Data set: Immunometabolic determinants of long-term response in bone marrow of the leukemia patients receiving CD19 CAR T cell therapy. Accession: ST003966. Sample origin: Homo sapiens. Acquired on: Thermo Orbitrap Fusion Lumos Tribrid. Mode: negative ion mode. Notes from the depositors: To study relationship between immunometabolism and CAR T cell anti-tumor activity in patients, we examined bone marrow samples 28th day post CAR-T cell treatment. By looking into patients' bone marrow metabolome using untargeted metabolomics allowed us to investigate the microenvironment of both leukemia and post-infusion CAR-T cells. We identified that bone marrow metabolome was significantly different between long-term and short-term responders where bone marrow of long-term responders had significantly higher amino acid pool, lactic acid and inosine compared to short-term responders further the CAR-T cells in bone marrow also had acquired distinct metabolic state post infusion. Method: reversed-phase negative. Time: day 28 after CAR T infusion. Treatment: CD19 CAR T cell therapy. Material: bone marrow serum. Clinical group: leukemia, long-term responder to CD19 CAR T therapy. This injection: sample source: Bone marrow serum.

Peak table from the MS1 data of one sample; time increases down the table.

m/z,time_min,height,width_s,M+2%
470.904,0.86,2.3e5,4,-
304.915,0.86,1.9e5,4,-
343.894,0.87,5.7e5,6,-
340.946,0.87,4.6e5,4,30
356.924,0.87,4.1e5,4,-
380.904,0.87,3.5e5,6,18
457.874,0.87,3.2e5,5,-
538.892,0.87,1.6e5,2,-
132.923,0.88,8.9e5,30,-
242.944,0.88,8.8e5,3,-
408.934,0.88,7.2e5,2,-
476.921,0.88,6.7e5,2,-
411.881,0.88,5.3e5,2,-
584.868,0.88,3.8e5,6,-
628.874,0.88,3.4e5,2,-
479.868,0.88,2.8e5,2,-
448.892,0.88,2.6e5,2,-
410.932,0.88,2.2e5,2,-
303.914,0.88,2.0e5,43,-
266.924,0.88,1.7e5,3,-
439.889,0.89,1.2e6,4,-
446.906,0.89,1.1e6,5,-
402.899,0.89,9.8e5,3,-
470.887,0.89,9.0e5,3,-
310.931,0.89,5.8e5,3,-
612.897,0.89,5.6e5,2,-
151.071,0.89,5.3e5,53,-
680.883,0.89,3.6e5,3,-
184.916,0.89,2.8e5,2,-
764.846,0.89,2.6e5,3,-
200.965,0.89,2.5e5,3,-
718.855,0.90,1.2e6,4,-
650.869,0.90,1.2e6,5,-
507.876,0.90,1.1e6,3,-
538.875,0.90,8.9e5,2,-
643.852,0.90,8.2e5,3,-
365.885,0.90,6.7e5,8,-
575.864,0.90,6.6e5,4,-
394.891,0.90,6.2e5,5,-
478.848,0.90,6.1e5,3,-
